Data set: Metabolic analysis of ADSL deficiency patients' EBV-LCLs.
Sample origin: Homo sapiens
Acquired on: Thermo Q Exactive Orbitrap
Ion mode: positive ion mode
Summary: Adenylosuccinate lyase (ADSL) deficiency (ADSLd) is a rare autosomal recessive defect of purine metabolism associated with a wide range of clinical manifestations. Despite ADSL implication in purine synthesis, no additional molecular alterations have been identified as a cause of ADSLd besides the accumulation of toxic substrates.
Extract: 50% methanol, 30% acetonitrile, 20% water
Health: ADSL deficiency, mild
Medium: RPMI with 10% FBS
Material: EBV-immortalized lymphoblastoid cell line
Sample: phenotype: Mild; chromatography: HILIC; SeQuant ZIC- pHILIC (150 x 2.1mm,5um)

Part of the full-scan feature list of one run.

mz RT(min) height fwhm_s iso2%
158.922 18.37 1.0e5 22 -
300.841 18.37 7.9e4 18 -
260.857 18.39 5.2e5 11 -
218.866 18.39 2.9e5 13 -
360.814 18.39 2.9e5 11 -
255.063 18.39 2.5e5 20 -
382.796 18.39 2.1e5 10 -
322.858 18.39 1.7e5 11 -
338.806 18.39 1.7e5 11 -
444.796 18.39 1.6e5 13 -
180.871 18.39 1.4e5 10 -
262.856 18.39 1.3e5 13 -
164.898 18.39 9.6e4 13 -
174.896 18.39 9.4e4 10 -
606.753 18.39 9.4e4 9 -
156.945 18.39 8.0e4 19 -
298.813 18.41 6.8e5 10 -
276.831 18.41 3.3e5 9 -
232.842 18.41 2.6e5 9 -
300.811 18.41 2.3e5 10 -
234.870 18.41 2.0e5 15 -
156.042 18.41 1.8e5 23 -
194.877 18.41 1.6e5 14 -
338.832 18.41 1.4e5 9 -
314.787 18.41 1.4e5 9 -
160.894 18.41 1.2e5 14 -
460.770 18.41 1.1e5 9 -
398.770 18.41 8.9e4 10 -
212.084 18.41 8.8e4 11 -
234.840 18.41 8.5e4 8 -
325.177 18.43 8.1e5 20 -
96.928 18.43 7.8e5 13 -
232.040 18.43 3.7e5 22 -
138.919 18.43 3.2e5 11 -
219.929 18.43 1.5e5 19 -
178.903 18.43 1.5e5 19 -
376.788 18.43 1.1e5 9 -
362.812 18.43 9.6e4 6 -
250.843 18.43 9.5e4 10 -
278.830 18.43 8.5e4 8 -
422.814 18.43 7.9e4 10 -
277.095 18.45 4.5e5 22 -
366.961 18.45 3.7e5 23 37
364.964 18.45 3.4e5 23 -
243.981 18.45 2.7e5 22 -
153.958 18.45 1.5e5 18 -
198.923 18.45 1.2e5 18 -
231.099 18.45 1.1e5 18 -
421.173 18.47 1.2e5 29 -
242.042 18.47 9.1e4 25 -
317.115 18.47 8.1e4 24 -
98.984 18.54 3.2e5 10 -
231.124 18.60 1.3e5 117 -
139.050 18.62 9.3e4 24 -
290.884 18.64 1.8e5 18 -
334.874 18.64 1.2e5 15 -
284.867 18.66 8.0e4 22 -
98.984 18.69 3.9e5 9 -
160.181 18.71 1.7e5 145 -
184.073 18.71 1.1e5 163 -
166.117 18.71 8.1e4 128 -
98.983 18.73 3.4e5 9 -
212.087 18.73 1.2e5 8 -
139.050 18.77 9.5e4 13 -
225.135 18.79 9.2e4 130 -
318.900 18.81 2.3e5 66 -
526.883 18.81 8.9e4 33 -
173.078 18.81 8.7e4 59 -
464.883 18.81 8.0e4 47 -
205.118 18.81 7.9e4 115 -
710.078 18.86 1.3e5 18 -
340.882 18.86 1.2e5 51 -
235.913 18.86 1.0e5 46 -
208.939 18.86 8.0e4 38 -
621.318 18.86 7.9e4 14 -
190.127 18.88 1.1e5 133 -
402.882 18.88 9.9e4 38 -
274.910 18.92 3.6e5 60 -
139.050 18.92 1.1e5 17 -
98.983 18.94 3.0e5 6 -
87.092 18.94 1.4e5 112 -
380.900 18.94 1.4e5 37 -
709.935 18.98 1.6e5 36 -
828.255 19.00 1.3e5 15 -
710.221 19.00 9.6e4 48 -
167.082 19.03 8.0e4 14 -
98.984 19.05 4.1e5 20 -
142.948 19.07 1.7e5 193 -
288.225 19.09 3.4e5 222 -
308.886 19.13 1.8e5 306 -
252.144 19.15 2.6e5 148 -
414.850 19.15 8.8e4 83 -
111.067 19.15 8.1e4 114 -
266.897 19.17 8.3e4 91 -
98.984 19.22 4.0e5 11 -
124.041 19.22 8.3e4 54 -
139.050 19.28 9.8e4 23 -
212.066 19.28 8.1e4 9 -
212.087 19.30 1.6e5 47 -
204.922 19.32 8.0e4 148 -
329.013 19.34 1.1e5 9 -
98.984 19.39 3.9e5 8 -
212.103 19.43 1.4e5 69 -
180.964 19.45 8.9e4 71 -
98.984 19.47 4.0e5 5 -
828.089 19.47 1.3e5 5 -
709.791 19.49 1.1e5 20 -
125.038 19.51 1.1e5 158 -
212.084 19.54 2.0e5 83 -
126.055 19.54 1.6e5 139 -
212.106 19.60 1.6e5 74 -
164.067 19.62 7.1e5 174 -
98.984 19.69 4.0e5 42 -
292.908 19.69 1.0e5 110 -
124.041 19.69 8.4e4 54 -
827.920 19.73 9.1e4 19 -
709.791 19.75 1.1e5 32 -
247.128 19.75 9.6e4 239 -
215.164 19.75 9.2e4 184 -
520.332 19.75 9.2e4 330 -
180.044 19.79 7.5e5 189 -
236.113 19.81 1.7e5 195 -
191.164 19.81 8.3e4 147 -
828.089 19.86 1.0e5 20 -
167.082 19.88 9.2e4 64 -
162.984 20.00 1.4e5 182 -
141.051 20.03 2.2e5 167 -
212.080 20.09 8.1e4 29 -
149.117 20.11 2.1e5 556 -
212.112 20.11 7.9e4 45 -
186.124 20.13 8.0e4 131 -
268.893 20.15 3.1e5 304 -
162.929 20.15 2.0e5 157 -
116.002 20.15 9.3e4 133 -
164.981 20.15 8.4e4 70 -
212.109 20.17 8.6e4 45 -
203.956 20.22 1.8e5 153 -
140.068 20.22 8.5e4 163 -
146.092 20.22 7.9e4 131 -
97.991 20.24 7.7e5 174 -
123.040 20.24 6.9e5 171 -
140.021 20.28 1.3e5 153 -
202.922 20.30 4.9e5 279 -
236.073 20.43 2.7e5 74 -
445.165 20.43 2.2e5 49 -
212.065 20.43 9.2e4 41 -
155.070 20.43 8.3e4 135 -
315.158 20.47 1.1e5 50 -
140.972 20.49 1.3e5 154 -
136.950 20.54 1.9e5 160 -
216.066 20.56 5.1e5 80 -
173.081 20.56 1.3e5 255 -
182.024 20.56 1.2e5 83 -
166.064 20.56 1.1e5 166 -
143.040 20.58 4.4e5 147 -
275.104 20.64 1.4e5 70 -
98.984 20.68 3.8e5 24 -
242.914 20.68 8.7e4 43 -
165.068 20.68 8.6e4 162 -
193.095 20.71 4.3e5 32 -
119.040 20.71 1.6e5 98 -
157.028 20.75 2.0e5 163 -
828.253 20.92 1.0e5 15 -
709.789 20.94 8.2e4 10 -
214.099 20.96 2.4e5 181 -
212.081 20.96 1.1e5 59 -
139.050 20.98 1.1e5 18 -
306.254 21.00 1.1e5 197 -
212.078 21.00 8.2e4 19 -
72.081 21.03 3.8e5 38 -
212.106 21.03 2.3e5 106 -
213.094 21.03 1.7e5 208 -
215.094 21.03 1.1e5 190 -
98.984 21.05 4.6e5 12 -
195.088 21.05 2.9e5 176 -
318.264 21.05 1.3e5 60 -
168.066 21.05 8.6e4 14 -
141.091 21.05 8.2e4 64 -
556.441 21.07 8.2e4 8 -
286.201 21.09 1.4e5 51 -
212.109 21.09 8.7e4 29 -
343.295 21.09 8.3e4 11 -
268.104 21.09 8.3e4 213 -
399.250 21.09 7.9e4 8 -
212.085 21.11 2.3e5 109 -
212.128 21.11 1.4e5 101 -
570.457 21.11 1.0e5 15 -
344.035 21.13 4.9e5 258 -
526.431 21.13 1.9e5 14 -
196.080 21.13 1.5e5 169 -
512.415 21.13 1.5e5 11 -
162.076 21.13 9.7e4 51 -
195.138 21.13 8.5e4 42 -
229.155 21.13 8.2e4 33 -
482.405 21.15 3.3e5 13 -
134.081 21.15 1.5e5 59 -
112.120 21.15 1.1e5 239 -
282.170 21.15 9.3e4 68 -
154.044 21.15 9.0e4 26 -
401.247 21.15 8.9e4 51 -
239.128 21.15 8.6e4 116 -
214.144 21.15 8.2e4 95 -
153.066 21.15 8.1e4 139 -
424.363 21.18 2.6e5 14 -
468.389 21.18 1.9e5 13 -
223.133 21.18 1.3e5 37 -
540.447 21.18 1.2e5 14 -
212.064 21.18 1.1e5 51 -
239.164 21.18 8.8e4 40 -
438.379 21.20 5.0e5 15 -
380.337 21.20 2.2e5 14 -
316.188 21.20 2.0e5 18 -
256.175 21.20 1.8e5 27 -
241.144 21.20 1.1e5 46 -
238.144 21.20 1.1e5 46 -
406.222 21.20 1.1e5 17 -
265.143 21.20 1.0e5 22 -
99.067 21.20 9.8e4 69 -
220.133 21.20 9.5e4 28 -
223.169 21.20 9.3e4 42 -
307.190 21.20 8.9e4 33 -
249.149 21.20 8.7e4 56 -
240.159 21.20 8.1e4 88 -
283.175 21.20 8.0e4 46 -
227.164 21.20 7.9e4 15 -
394.353 21.22 5.0e5 14 -
452.394 21.22 3.5e5 14 -
496.421 21.22 2.3e5 13 -
167.107 21.22 1.3e5 118 -
269.175 21.22 1.0e5 27 -
207.138 21.22 9.8e4 65 -
340.212 21.22 8.7e4 33 -
154.123 21.22 8.0e4 31 -
251.175 21.24 2.2e5 34 -
348.029 21.24 1.6e5 221 -
179.107 21.24 1.3e5 96 -
267.159 21.24 1.3e5 50 -
313.191 21.24 8.5e4 18 -
178.107 21.24 8.2e4 24 -
346.032 21.26 4.6e5 245 -
197.117 21.26 3.0e5 36 -
288.253 21.26 2.6e5 15 -
336.311 21.26 1.4e5 18 -
130.967 21.26 1.4e5 14 -
225.148 21.26 1.3e5 54 -
169.086 21.26 1.2e5 54 -
204.123 21.26 1.1e5 144 -
185.117 21.26 9.8e4 116 -
298.165 21.26 9.3e4 24 -
237.169 21.26 9.0e4 42 -
210.113 21.26 8.7e4 40 -
254.175 21.26 8.6e4 35 -
212.149 21.26 8.2e4 19 -
85.051 21.28 1.3e5 115 -
224.164 21.28 1.2e5 32 -
237.148 21.28 1.1e5 33 -
196.133 21.28 8.3e4 31 -
330.217 21.28 8.3e4 11 -
226.180 21.28 8.0e4 123 -
350.326 21.30 3.5e5 15 -
408.368 21.30 2.8e5 15 -
237.196 21.30 2.1e5 22 -
87.092 21.30 1.3e5 83 -
230.248 21.30 1.0e5 14 -
300.180 21.30 9.3e4 60 -
293.174 21.30 9.1e4 77 -
124.076 21.30 8.0e4 189 -
251.164 21.32 1.6e5 51 -
139.050 21.32 1.5e5 23 -
238.180 21.32 9.4e4 34 -
182.081 21.32 9.2e4 153 -
165.091 21.32 7.9e4 47 -
364.342 21.35 2.6e5 15 -
310.236 21.35 9.0e4 11 -
261.242 21.35 8.2e4 33 -
181.122 21.37 1.8e5 43 -
290.186 21.37 1.2e5 19 -
211.133 21.37 1.1e5 69 -
284.186 21.37 9.5e4 75 -
233.154 21.37 9.3e4 46 -
316.285 21.37 8.2e4 13 -
149.023 21.39 5.5e5 91 -
218.110 21.39 1.4e5 250 -
235.169 21.39 1.2e5 55 -
209.165 21.39 9.2e4 23 -
220.118 21.39 9.1e4 272 -
310.201 21.39 8.6e4 33 -
306.300 21.41 1.4e5 17 -
221.154 21.41 8.0e4 28 -
209.117 21.41 7.9e4 50 -
279.159 21.43 8.8e5 31 -
200.201 21.43 1.7e5 27 -
208.170 21.43 1.5e5 27 -
301.141 21.43 1.1e5 22 -
168.102 21.43 8.9e4 80 -
268.154 21.43 8.5e4 79 -
139.050 21.45 1.4e5 10 -
205.086 21.47 1.4e5 28 -
250.119 21.47 9.4e4 20 -
237.185 21.47 8.5e4 38 -
272.186 21.47 8.0e4 124 -
375.138 21.49 3.0e5 27 -
254.994 21.49 7.9e4 52 -
247.180 21.51 9.8e4 21 -
220.170 21.56 1.7e5 15 -
226.144 21.58 8.6e4 98 -
139.123 21.60 9.8e4 54 -
98.984 21.69 4.3e5 18 -
212.085 21.71 1.7e5 52 -
212.085 21.71 1.4e5 91 -
250.988 21.73 2.1e5 50 -
288.290 21.77 1.8e5 32 -
181.170 21.81 2.0e5 22 -
139.050 21.81 1.4e5 22 -
680.479 21.84 1.0e5 87 -
195.186 21.86 8.5e4 19 -
265.143 21.92 8.7e4 54 -
237.232 21.96 9.0e4 19 -
196.097 21.96 8.3e4 167 -
98.984 22.03 4.1e5 22 -
151.032 22.11 8.6e5 38 -
212.087 22.20 1.2e5 50 -
98.984 22.24 3.7e5 5 -
139.050 22.24 1.4e5 29 -
292.908 22.24 8.4e4 185 -
98.984 22.35 3.4e5 8 -
98.984 22.45 3.7e5 13 -
98.984 22.71 3.6e5 6 -
98.984 22.81 3.4e5 6 -
214.253 22.83 1.1e5 76 -
139.050 22.88 1.2e5 45 -
98.984 23.05 3.7e5 24 -
315.301 23.13 9.4e4 34 -
139.050 23.37 1.2e5 8 -
212.087 23.45 9.0e4 25 -
98.984 23.47 3.2e5 15 -
329.013 23.51 1.0e5 15 -
139.050 23.58 1.3e5 66 -
332.331 23.60 1.2e5 45 -
98.984 23.70 3.4e5 14 -
98.984 23.79 3.0e5 9 -
98.984 23.96 3.0e5 13 -
212.087 23.96 8.1e4 14 -
98.984 24.13 2.8e5 10 -
98.984 24.30 3.0e5 5 -
98.984 24.40 2.8e5 8 -
139.050 24.59 1.1e5 9 -
98.984 24.62 3.4e5 6 -
139.050 24.70 1.0e5 9 -
98.984 24.76 2.9e5 8 -
139.050 24.85 1.1e5 10 -
98.984 24.91 2.9e5 10 -
